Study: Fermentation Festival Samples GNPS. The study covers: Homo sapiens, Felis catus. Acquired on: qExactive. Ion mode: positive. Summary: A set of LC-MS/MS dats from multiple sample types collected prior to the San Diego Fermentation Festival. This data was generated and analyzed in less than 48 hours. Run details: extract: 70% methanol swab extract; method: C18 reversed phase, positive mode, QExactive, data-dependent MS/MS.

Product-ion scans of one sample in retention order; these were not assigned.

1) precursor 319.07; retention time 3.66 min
VERY STRONG (50-100%): 261.0234 / 275.0390
STRONG (20-50%): 220.9922 / 301.0546 / 319.0658
MEDIUM (5-20%): 105.0338 / 172.0756 / 243.0127
WEAK (0-5%): 116.9664 / 202.9804

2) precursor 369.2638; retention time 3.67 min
VERY STRONG (50-100%): 109.1014 / 277.2158
STRONG (20-50%): 107.0857 / 119.0857 / 121.1012 / 125.0961 / 133.1011 / 135.1166 / 147.1167 / 149.1325 / 151.1116 / 161.1320 / 165.1275 / 229.1430

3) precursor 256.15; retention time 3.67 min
VERY STRONG (50-100%): 105.0338 / 163.0751
STRONG (20-50%): 160.0755
MEDIUM (5-20%): 147.0674 / 174.0555 / 214.0861
WEAK (0-5%): 122.0314 / 238.1451

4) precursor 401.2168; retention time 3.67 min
VERY STRONG (50-100%): 125.0962 / 175.0963 / 189.1120
STRONG (20-50%): 107.0860 / 111.0807 / 157.0861 / 227.1274 / 401.2192
MEDIUM (5-20%): 129.0911 / 135.0807 / 139.0753 / 171.1013 / 213.1115 / 291.1952

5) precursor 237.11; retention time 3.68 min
VERY STRONG (50-100%): 105.0338 / 163.0752
STRONG (20-50%): 115.0756
WEAK (0-5%): 107.0858 / 109.0651 / 109.1013 / 111.0444 / 121.1017 / 151.1118 / 185.1011 / 219.1379

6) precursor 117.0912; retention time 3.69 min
VERY STRONG (50-100%): 115.0541
MEDIUM (5-20%): 100.1125 / 102.0148

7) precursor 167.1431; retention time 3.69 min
VERY STRONG (50-100%): 149.1324 / 167.1429
STRONG (20-50%): 107.0858
MEDIUM (5-20%): 109.1012 / 111.0807 / 121.1013 / 149.0962
WEAK (0-5%): 102.9707 / 109.0649 / 123.1169 / 125.0961 / 125.9862 / 131.0856 / 149.0234

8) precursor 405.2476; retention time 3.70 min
VERY STRONG (50-100%): 125.0962 / 189.1120
STRONG (20-50%): 107.0858 / 171.1014 / 217.1431 / 227.1274 / 245.1380 / 387.2380
MEDIUM (5-20%): 135.0805 / 143.1066 / 153.0909 / 199.1326 / 369.2271
WEAK (0-5%): 277.1801

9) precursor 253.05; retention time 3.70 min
VERY STRONG (50-100%): 149.0597
STRONG (20-50%): 105.0338 / 253.0473
MEDIUM (5-20%): 107.0859 / 235.1691
WEAK (0-5%): 105.0701 / 109.1014 / 133.1014 / 137.0959 / 147.1167 / 149.0958 / 235.0958 / 235.1332 / 238.0230

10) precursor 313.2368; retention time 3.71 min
VERY STRONG (50-100%): 107.0859 / 109.1015 / 111.0807 / 121.1013 / 125.0963 / 133.1012 / 135.1168 / 139.1117 / 147.1167 / 149.1323 / 165.1273 / 277.2159
STRONG (20-50%): 119.0857 / 151.1116

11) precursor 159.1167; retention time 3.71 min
VERY STRONG (50-100%): 159.1167
STRONG (20-50%): 117.0701 / 131.0856
MEDIUM (5-20%): 105.0702
WEAK (0-5%): 115.0542 / 128.9509 / 129.0695 / 130.0776 / 135.9453 / 144.0936 / 157.1010

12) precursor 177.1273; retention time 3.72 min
VERY STRONG (50-100%): 177.1273
STRONG (20-50%): 133.1012 / 159.1167
MEDIUM (5-20%): 105.0701 / 107.0857 / 117.0701 / 121.1012 / 131.0856 / 135.1167 / 149.1324
WEAK (0-5%): 119.0858 / 135.0803 / 149.0234 / 149.0963

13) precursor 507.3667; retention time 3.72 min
VERY STRONG (50-100%): 121.1012 / 147.1168 / 277.2158
STRONG (20-50%): 105.0703 / 107.0858 / 119.0857 / 125.0963 / 133.1011 / 135.1168 / 139.1116 / 151.1115 / 165.1275 / 295.2269 / 471.3463

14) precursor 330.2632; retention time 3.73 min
VERY STRONG (50-100%): 109.1014 / 149.1325 / 155.1065 / 173.1172 / 195.1377 / 277.2155
STRONG (20-50%): 107.0859 / 121.1013 / 125.0962 / 133.1012 / 135.1168 / 159.1166 / 177.1273 / 189.1118

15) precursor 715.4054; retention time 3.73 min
VERY STRONG (50-100%): 267.0674
STRONG (20-50%): 245.0468 / 285.0779 / 349.1455 / 367.1559
MEDIUM (5-20%): 257.0831 / 385.1704
WEAK (0-5%): 229.0521 / 268.0694 / 271.0620 / 331.1350 / 369.1934 / 387.2044 / 403.1970

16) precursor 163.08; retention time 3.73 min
VERY STRONG (50-100%): 105.0338 / 139.9820
MEDIUM (5-20%): 116.9663

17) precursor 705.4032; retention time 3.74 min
VERY STRONG (50-100%): 357.1537 / 375.1640 / 375.2118
STRONG (20-50%): 275.0751 / 279.0701 / 293.0860 / 339.1431 / 411.1640 / 433.1847
MEDIUM (5-20%): 253.0545 / 393.1527 / 429.1739 / 451.1951 / 515.2626

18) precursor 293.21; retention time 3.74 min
VERY STRONG (50-100%): 151.1116 / 275.2000 / 293.2105
STRONG (20-50%): 105.0702 / 107.0858 / 119.0856 / 121.1013 / 125.0963 / 133.1010 / 137.0959 / 147.1166 / 149.0961 / 159.1168 / 163.1116

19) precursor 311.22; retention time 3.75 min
VERY STRONG (50-100%): 107.0859 / 125.0962 / 275.1999 / 293.2099
STRONG (20-50%): 109.1014 / 111.0807 / 119.0856 / 121.1013 / 123.0806 / 133.1013 / 139.1117 / 147.1165 / 149.0960 / 151.1116

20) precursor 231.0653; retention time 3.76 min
VERY STRONG (50-100%): 216.0415 / 231.0649
STRONG (20-50%): 173.0960
MEDIUM (5-20%): 213.1274
WEAK (0-5%): 109.1017 / 111.0807 / 133.1012 / 145.1012 / 147.1167 / 161.1323 / 175.0966

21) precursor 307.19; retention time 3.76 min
VERY STRONG (50-100%): 289.1794 / 307.1879
STRONG (20-50%): 119.0857 / 121.0649 / 125.0963 / 135.0805 / 149.0958 / 271.1691
MEDIUM (5-20%): 107.0859 / 109.0650 / 109.1015 / 123.0805 / 163.0752 / 163.1119

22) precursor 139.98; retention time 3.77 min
VERY STRONG (50-100%): 116.9663 / 139.9820

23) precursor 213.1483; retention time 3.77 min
VERY STRONG (50-100%): 107.0858 / 149.1324 / 159.1167
STRONG (20-50%): 117.0701 / 121.1014 / 131.0855 / 133.1012 / 135.1168 / 177.1272
MEDIUM (5-20%): 105.0702 / 111.0806 / 123.1169 / 151.1117 / 195.1380

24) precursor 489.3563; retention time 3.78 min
VERY STRONG (50-100%): 151.1116 / 453.3359 / 471.3464 / 489.3574
STRONG (20-50%): 105.0701 / 107.0857 / 109.1015 / 119.0856 / 125.0962 / 131.0855 / 133.1012 / 145.1010 / 147.1168 / 435.3260

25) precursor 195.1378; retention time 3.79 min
VERY STRONG (50-100%): 107.0858 / 133.1012 / 135.1168 / 149.1324 / 159.1167 / 195.1378
STRONG (20-50%): 117.0701 / 121.1013 / 131.0855 / 177.1271
MEDIUM (5-20%): 105.0702 / 111.0806 / 121.0649 / 151.1116

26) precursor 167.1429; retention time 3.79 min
VERY STRONG (50-100%): 149.1324 / 167.1429
MEDIUM (5-20%): 107.0859 / 111.0806 / 121.1012
WEAK (0-5%): 109.1012 / 123.1169 / 125.0963

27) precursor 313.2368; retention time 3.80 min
VERY STRONG (50-100%): 107.0858 / 109.1014 / 121.1013 / 133.1011 / 139.1115 / 147.1167 / 149.1324 / 277.2160
STRONG (20-50%): 111.0807 / 119.0857 / 125.0963 / 135.1170 / 151.1117 / 155.1067

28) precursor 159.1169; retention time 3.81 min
VERY STRONG (50-100%): 159.1168
STRONG (20-50%): 117.0701 / 131.0856
MEDIUM (5-20%): 105.0703
WEAK (0-5%): 115.0543 / 128.9508 / 129.0701 / 130.0778 / 144.0934 / 157.1011

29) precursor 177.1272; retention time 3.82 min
VERY STRONG (50-100%): 177.1272
STRONG (20-50%): 159.1167
MEDIUM (5-20%): 107.0858 / 117.0701 / 121.1013 / 131.0856 / 133.1012 / 135.1165 / 149.0231 / 149.1325
WEAK (0-5%): 105.0703 / 119.0855 / 135.0808 / 159.0800

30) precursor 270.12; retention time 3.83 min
VERY STRONG (50-100%): 212.0835 / 252.1147
STRONG (20-50%): 176.1433
MEDIUM (5-20%): 184.0524 / 194.0730
WEAK (0-5%): 136.1113

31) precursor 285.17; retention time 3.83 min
VERY STRONG (50-100%): 193.1222
STRONG (20-50%): 147.1167 / 157.1011 / 175.1116 / 211.1327 / 285.1691
MEDIUM (5-20%): 105.0702 / 111.0807 / 119.0858 / 121.1014 / 131.0855 / 133.1012 / 165.1273 / 267.1589

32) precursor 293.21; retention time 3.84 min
VERY STRONG (50-100%): 275.2001 / 293.2106
STRONG (20-50%): 105.0702 / 107.0858 / 109.1015 / 119.0856 / 121.1013 / 133.1012 / 137.0960 / 145.1012 / 147.1167 / 149.0961 / 151.1116 / 163.1116

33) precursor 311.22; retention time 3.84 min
VERY STRONG (50-100%): 275.2000 / 293.2102
STRONG (20-50%): 107.0858 / 109.1015 / 111.0805 / 119.0856 / 121.1013 / 123.0806 / 125.0962 / 133.1011 / 137.0960 / 149.0961 / 163.1115 / 257.1897

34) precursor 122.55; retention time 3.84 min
VERY STRONG (50-100%): 116.9664
STRONG (20-50%): 100.0250 / 117.9663
MEDIUM (5-20%): 105.0336 / 118.0353

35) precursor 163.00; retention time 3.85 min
VERY STRONG (50-100%): 139.9821
STRONG (20-50%): 105.0338 / 116.9664

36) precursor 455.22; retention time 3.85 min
VERY STRONG (50-100%): 455.2236
MEDIUM (5-20%): 211.0939 / 267.1200
WEAK (0-5%): 125.0964 / 171.1009 / 189.1119 / 245.1381 / 409.2566 / 437.2132

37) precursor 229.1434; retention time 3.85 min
VERY STRONG (50-100%): 109.1015
STRONG (20-50%): 173.1171 / 229.1430
MEDIUM (5-20%): 119.0856 / 137.0960 / 155.1065
WEAK (0-5%): 111.0806

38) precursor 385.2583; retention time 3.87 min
VERY STRONG (50-100%): 109.1015 / 125.0963 / 163.1116 / 275.2004 / 293.2107
STRONG (20-50%): 107.0859 / 119.0857 / 137.0960 / 139.1116 / 149.0961 / 151.1116 / 155.1066 / 173.1172 / 189.1122

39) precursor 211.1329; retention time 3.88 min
VERY STRONG (50-100%): 111.0443 / 133.1011 / 193.1221 / 211.1325
STRONG (20-50%): 105.0338 / 105.0702 / 107.0857 / 119.0857 / 131.0853 / 147.1167 / 149.0597 / 157.1011 / 175.1115 / 175.1477

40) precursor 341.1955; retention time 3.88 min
VERY STRONG (50-100%): 125.0963 / 149.0594 / 153.0910 / 277.1802 / 305.1742
STRONG (20-50%): 107.0859 / 109.0650 / 109.1011 / 111.0811 / 133.1011 / 135.1170 / 163.1117 / 259.1688 / 287.1633

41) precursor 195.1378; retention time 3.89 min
VERY STRONG (50-100%): 107.0858 / 133.1012 / 135.1167 / 149.1323 / 159.1167 / 195.1375
STRONG (20-50%): 105.0703 / 117.0700 / 121.0649 / 121.1013 / 131.0854 / 177.1272
MEDIUM (5-20%): 105.0338 / 111.0807

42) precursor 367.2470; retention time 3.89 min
VERY STRONG (50-100%): 275.2003
STRONG (20-50%): 107.0858 / 109.1016 / 119.0856 / 133.1012 / 151.1116 / 155.1064 / 163.1115 / 177.1271 / 293.2098 / 349.1986
MEDIUM (5-20%): 123.0806 / 125.0961 / 137.0960

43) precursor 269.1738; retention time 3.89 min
VERY STRONG (50-100%): 107.0858 / 121.1009 / 133.1014 / 149.1322 / 159.1170 / 269.1745
STRONG (20-50%): 109.1016 / 111.0805 / 119.0857 / 125.0962 / 131.0852 / 135.1165 / 177.1270 / 251.1629

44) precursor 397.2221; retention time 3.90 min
VERY STRONG (50-100%): 125.0962 / 189.1119 / 227.1272
STRONG (20-50%): 107.0858 / 153.0907 / 155.1064 / 171.1013 / 209.1173
MEDIUM (5-20%): 109.1017 / 123.0805 / 127.1117 / 135.0807 / 147.1169 / 245.1374

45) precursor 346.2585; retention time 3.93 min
VERY STRONG (50-100%): 211.1327 / 293.2107
STRONG (20-50%): 107.0858 / 109.1014 / 125.0962 / 155.1065 / 157.1220 / 163.1117 / 193.1222 / 275.2005
MEDIUM (5-20%): 121.1013 / 123.0806 / 139.1116 / 141.0912

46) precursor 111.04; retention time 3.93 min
VERY STRONG (50-100%): 111.0808
STRONG (20-50%): 111.0442

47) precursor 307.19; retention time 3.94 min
VERY STRONG (50-100%): 307.1881
STRONG (20-50%): 193.1223 / 289.1789
MEDIUM (5-20%): 107.0857 / 109.0652 / 109.1016 / 121.0651 / 121.1012 / 149.0596 / 149.0961 / 191.1066 / 243.1733 / 261.1844 / 271.1690

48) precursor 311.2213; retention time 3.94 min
VERY STRONG (50-100%): 293.2106
STRONG (20-50%): 109.1015 / 125.0962 / 139.1116 / 151.1116 / 155.1066 / 163.1116 / 177.1274 / 275.2002
MEDIUM (5-20%): 107.0859 / 133.1012 / 137.0960 / 149.0961 / 195.1380

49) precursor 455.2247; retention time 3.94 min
VERY STRONG (50-100%): 455.2234
MEDIUM (5-20%): 211.0939 / 267.1198 / 409.2560
WEAK (0-5%): 107.0856 / 125.0959 / 171.1012 / 189.1119 / 245.1383 / 437.2125

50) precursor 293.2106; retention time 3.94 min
VERY STRONG (50-100%): 293.2104
STRONG (20-50%): 151.1116 / 163.1115 / 275.1999
MEDIUM (5-20%): 105.0702 / 107.0858 / 109.1013 / 119.0857 / 121.1013 / 145.1010 / 149.0960 / 165.1272 / 177.1271 / 223.1325

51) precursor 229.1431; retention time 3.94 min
VERY STRONG (50-100%): 109.1015 / 193.1222 / 211.1327
STRONG (20-50%): 173.1170 / 175.1116 / 229.1426
MEDIUM (5-20%): 111.0807 / 119.0857 / 131.0856 / 137.0963 / 147.1167 / 155.0703 / 155.1065 / 157.1010

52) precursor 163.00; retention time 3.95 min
VERY STRONG (50-100%): 139.9821
STRONG (20-50%): 116.9663
MEDIUM (5-20%): 105.0338

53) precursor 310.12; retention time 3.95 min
VERY STRONG (50-100%): 166.9561
STRONG (20-50%): 100.0219 / 116.0167 / 118.0323
MEDIUM (5-20%): 292.1983
WEAK (0-5%): 184.9670 / 194.1258 / 197.9981 / 274.1877

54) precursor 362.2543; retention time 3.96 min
VERY STRONG (50-100%): 125.0962 / 291.1951
STRONG (20-50%): 107.0858 / 109.1015 / 119.0857 / 139.1118 / 155.1064 / 163.1117 / 189.1119 / 193.1222 / 209.1169 / 213.1116 / 273.1848 / 283.1896

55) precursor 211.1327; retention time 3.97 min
VERY STRONG (50-100%): 193.1222 / 211.1326
STRONG (20-50%): 105.0702 / 111.0444 / 111.0807 / 119.0857 / 129.0699 / 131.0856 / 133.1011 / 147.1167 / 157.1011 / 175.1116
MEDIUM (5-20%): 121.1013 / 149.0959

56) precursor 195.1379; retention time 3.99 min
VERY STRONG (50-100%): 107.0858 / 133.1011 / 135.1167 / 149.1324 / 159.1166 / 177.1272 / 195.1376
STRONG (20-50%): 117.0700 / 121.0649 / 121.1012 / 131.0854
MEDIUM (5-20%): 105.0703 / 111.0808 / 135.0808

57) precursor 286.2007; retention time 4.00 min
VERY STRONG (50-100%): 155.1065
STRONG (20-50%): 109.1014 / 119.0857 / 137.0958 / 240.2318
MEDIUM (5-20%): 113.0598 / 132.1017
WEAK (0-5%): 101.0599

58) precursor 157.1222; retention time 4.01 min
VERY STRONG (50-100%): 121.1013 / 139.1116 / 157.1221
MEDIUM (5-20%): 101.0598 / 111.1169
WEAK (0-5%): 115.1121

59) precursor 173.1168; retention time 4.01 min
VERY STRONG (50-100%): 109.1014
MEDIUM (5-20%): 119.0858 / 122.0194 / 150.0142 / 155.1064 / 173.1172
WEAK (0-5%): 111.0809 / 131.0855 / 132.0039 / 137.0961

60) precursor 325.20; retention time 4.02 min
VERY STRONG (50-100%): 193.1219 / 289.1794 / 307.1901 / 325.1982
STRONG (20-50%): 107.0857 / 109.1015 / 125.0961 / 137.0959 / 151.1119 / 153.0908 / 163.1116 / 191.1065 / 261.1843 / 279.1926
